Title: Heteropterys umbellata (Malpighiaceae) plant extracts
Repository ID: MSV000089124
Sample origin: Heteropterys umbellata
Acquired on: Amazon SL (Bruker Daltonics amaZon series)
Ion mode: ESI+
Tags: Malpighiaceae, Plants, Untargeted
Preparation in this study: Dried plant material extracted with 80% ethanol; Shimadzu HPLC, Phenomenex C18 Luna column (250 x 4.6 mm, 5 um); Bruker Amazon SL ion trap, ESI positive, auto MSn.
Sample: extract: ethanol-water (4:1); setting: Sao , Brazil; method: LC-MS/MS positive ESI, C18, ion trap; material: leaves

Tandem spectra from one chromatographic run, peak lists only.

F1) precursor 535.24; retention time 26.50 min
strong (>30%): 181.12 196.95 212.97 255.05 271.04 327.30 329.18 356.30 359.04 403.19 423.82 427.13 447.10 461.25

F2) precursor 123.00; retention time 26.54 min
strong (>30%): 123.23
weak (<5%): 95.42

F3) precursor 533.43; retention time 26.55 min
strong (>30%): 179.07 197.07 253.07 255.11 271.09 311.02 403.19 445.11 459.15
medium (5-30%): 256.12 285.10 497.16 514.24 515.31

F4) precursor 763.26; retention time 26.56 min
strong (>30%): 239.00 255.09 267.08 291.07 295.20 311.07 313.10 321.07 349.07 399.11 441.31 499.24 515.26 606.57

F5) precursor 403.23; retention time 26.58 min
strong (>30%): 236.95 255.19 329.20 369.20
medium (5-30%): 196.95 237.36 369.61
weak (<5%): 210.80 255.56 329.61

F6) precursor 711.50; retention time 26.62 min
strong (>30%): 267.07 283.07 310.95 325.18 341.07 357.06 360.20 366.07 484.20 551.26 567.32 665.27 686.82 701.21

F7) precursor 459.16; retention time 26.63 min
strong (>30%): 181.08 195.09 197.01 225.07 237.09 255.04 269.18 299.03 329.18 371.15 385.23 385.55 423.20 441.18

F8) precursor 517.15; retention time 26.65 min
strong (>30%): 179.09 195.05 237.05 251.06 255.07 269.10 271.01 293.09 311.12 329.15 357.09 429.18 435.32 443.12

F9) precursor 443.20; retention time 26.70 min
strong (>30%): 196.94 197.19 271.07 308.19 309.20
medium (5-30%): 237.07
weak (<5%): 197.45

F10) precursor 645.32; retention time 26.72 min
strong (>30%): 208.99 251.04 267.18 272.94 279.07 296.20 307.07 311.06 323.28 329.07 353.10 421.16 525.23 627.32

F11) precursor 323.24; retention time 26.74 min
strong (>30%): 264.99 305.09 323.12
medium (5-30%): 191.07 193.03 201.07 207.09 210.90 263.13 264.05 277.08 287.03 305.43 323.51

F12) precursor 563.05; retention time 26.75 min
strong (>30%): 251.07 267.08 283.08 341.11 343.14 357.12 371.18 415.10 474.18 489.18 527.37 529.33 544.24 545.23
